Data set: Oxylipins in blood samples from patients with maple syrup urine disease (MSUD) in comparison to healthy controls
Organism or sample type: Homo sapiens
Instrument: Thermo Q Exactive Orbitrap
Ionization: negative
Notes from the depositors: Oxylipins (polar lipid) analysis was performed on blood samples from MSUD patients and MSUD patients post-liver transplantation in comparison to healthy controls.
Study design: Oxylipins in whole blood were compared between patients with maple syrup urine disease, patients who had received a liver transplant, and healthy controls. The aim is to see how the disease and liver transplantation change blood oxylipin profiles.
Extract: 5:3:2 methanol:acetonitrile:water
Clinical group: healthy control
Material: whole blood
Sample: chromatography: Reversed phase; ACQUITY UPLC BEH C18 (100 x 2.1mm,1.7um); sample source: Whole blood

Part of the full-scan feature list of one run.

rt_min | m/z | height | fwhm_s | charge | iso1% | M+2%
0.59 | 554.866 | 7.6e5 | 2 | - | - | -
0.59 | 372.900 | 6.5e5 | 2 | - | - | -
0.59 | 538.890 | 6.0e5 | 1 | - | - | -
0.59 | 570.842 | 5.7e5 | 2 | - | - | -
0.59 | 232.922 | 3.3e5 | 3 | - | - | -
0.59 | 606.878 | 2.5e5 | 2 | - | - | -
0.59 | 456.861 | 7.4e5 | 1 | - | - | -
0.59 | 622.853 | 5.0e5 | 2 | - | - | -
0.59 | 560.883 | 4.8e5 | 1 | - | - | -
0.59 | 638.829 | 4.3e5 | 2 | - | - | -
0.59 | 327.066 | 3.3e5 | 2 | - | - | -
0.59 | 476.921 | 2.7e5 | 2 | - | - | -
0.59 | 654.805 | 2.7e5 | 2 | - | - | -
0.59 | 343.041 | 1.6e5 | 1 | - | - | -
0.59 | 388.876 | 1.6e5 | 1 | - | - | -
0.60 | 530.865 | 7.4e5 | 1 | - | - | -
0.60 | 546.839 | 7.4e5 | 1 | - | - | -
0.60 | 446.903 | 7.0e5 | 1 | - | - | -
0.60 | 258.918 | 6.4e5 | 2 | - | - | -
0.60 | 614.826 | 5.7e5 | 1 | - | - | -
0.60 | 540.823 | 3.2e5 | 2 | - | - | -
0.60 | 342.879 | 3.2e5 | 1 | - | - | -
0.60 | 328.899 | 3.0e5 | 1 | - | - | -
0.60 | 348.896 | 8.2e5 | 2 | - | - | -
0.60 | 213.085 | 7.2e5 | 2 | - | - | -
0.60 | 196.946 | 6.6e5 | 2 | - | - | -
0.60 | 363.869 | 5.2e5 | 1 | - | - | -
0.60 | 222.049 | 4.9e5 | 2 | - | - | -
0.60 | 364.870 | 4.7e5 | 1 | - | - | -
0.60 | 199.069 | 4.7e5 | 2 | - | - | -
0.60 | 500.845 | 4.6e5 | 1 | - | - | -
0.60 | 316.948 | 4.2e5 | 1 | - | - | -
0.60 | 229.059 | 2.3e5 | 2 | - | - | -
0.60 | 296.882 | 2.2e5 | 1 | - | - | -
0.61 | 594.005 | 6.6e5 | 2 | - | - | -
0.61 | 376.903 | 5.7e5 | 1 | - | - | -
0.61 | 428.958 | 4.6e5 | 1 | - | - | -
0.61 | 638.031 | 3.5e5 | 2 | - | - | -
0.61 | 460.906 | 3.4e5 | 2 | - | - | -
0.61 | 588.075 | 8.0e5 | 2 | - | - | -
0.61 | 444.932 | 7.6e5 | 2 | - | - | -
0.61 | 241.011 | 7.5e5 | 2 | - | - | -
0.61 | 122.984 | 7.2e5 | 2 | - | - | -
0.61 | 275.937 | 6.3e5 | 1 | - | - | -
0.61 | 294.466 | 6.0e5 | 1 | - | - | -
0.61 | 655.110 | 5.8e5 | 2 | - | - | -
0.61 | 424.826 | 5.4e5 | 2 | - | - | -
0.61 | 492.814 | 4.1e5 | 2 | - | - | -
0.61 | 587.029 | 3.7e5 | 1 | - | - | -
0.61 | 270.891 | 3.2e5 | 2 | - | - | -
0.62 | 604.070 | 8.1e5 | 2 | - | - | -
0.62 | 442.017 | 8.0e5 | 2 | - | - | -
0.62 | 306.077 | 7.9e5 | 12 | - | - | -
0.62 | 434.971 | 7.5e5 | 2 | - | - | -
0.62 | 440.991 | 7.0e5 | 2 | - | - | -
0.62 | 418.997 | 6.7e5 | 1 | - | - | -
0.62 | 691.017 | 6.2e5 | 1 | - | - | -
0.62 | 211.001 | 6.0e5 | 1 | - | - | -
0.62 | 670.911 | 5.7e5 | 1 | - | - | -
0.62 | 589.940 | 5.7e5 | 2 | - | - | -
0.62 | 687.056 | 5.6e5 | 2 | - | - | -
0.62 | 470.970 | 5.3e5 | 1 | - | - | -
0.62 | 448.987 | 4.9e5 | 1 | - | - | -
0.62 | 596.020 | 4.7e5 | 2 | - | - | -
0.62 | 429.010 | 4.6e5 | 2 | - | - | -
0.62 | 580.047 | 4.4e5 | 2 | - | - | -
0.62 | 693.064 | 4.3e5 | 1 | - | - | -
0.62 | 508.977 | 3.5e5 | 1 | - | - | -
0.62 | 180.921 | 3.1e5 | 2 | - | - | -
0.62 | 186.929 | 3.0e5 | 2 | - | - | -
0.62 | 463.978 | 8.1e5 | 2 | - | - | -
0.62 | 756.980 | 7.9e5 | 1 | - | - | -
0.62 | 692.892 | 7.8e5 | 2 | - | - | -
0.62 | 348.998 | 7.8e5 | 1 | - | - | -
0.62 | 164.946 | 7.5e5 | 2 | - | - | -
0.62 | 714.874 | 7.2e5 | 1 | - | - | -
0.62 | 376.976 | 6.3e5 | 2 | - | - | -
0.62 | 143.081 | 6.2e5 | 2 | - | - | -
0.62 | 351.997 | 6.1e5 | 1 | - | - | -
0.62 | 632.954 | 6.0e5 | 2 | - | - | -
0.62 | 730.847 | 5.9e5 | 1 | - | - | -
0.62 | 114.055 | 5.6e5 | 1 | - | - | -
0.62 | 752.830 | 5.6e5 | 1 | - | - | -
0.62 | 241.059 | 5.5e5 | 1 | - | - | -
0.62 | 448.004 | 5.5e5 | 2 | - | - | -
0.62 | 565.926 | 5.4e5 | 2 | - | - | -
0.62 | 601.007 | 5.4e5 | 2 | - | - | -
0.62 | 540.926 | 5.3e5 | 2 | - | - | -
0.62 | 517.111 | 4.8e5 | 1 | - | - | -
0.62 | 660.941 | 4.5e5 | 2 | - | - | -
0.62 | 406.949 | 4.2e5 | 2 | - | - | -
0.62 | 736.856 | 4.1e5 | 1 | - | - | -
0.62 | 747.011 | 3.8e5 | 1 | - | - | -
0.62 | 189.087 | 3.7e5 | 1 | - | - | -
0.63 | 229.012 | 8.1e5 | 1 | - | - | -
0.63 | 264.041 | 7.7e5 | 1 | - | - | -
0.63 | 394.949 | 7.6e5 | 2 | - | - | -
0.63 | 725.033 | 7.2e5 | 1 | - | - | -
0.63 | 289.068 | 7.0e5 | 1 | - | - | -
0.63 | 734.997 | 6.5e5 | 1 | - | - | -
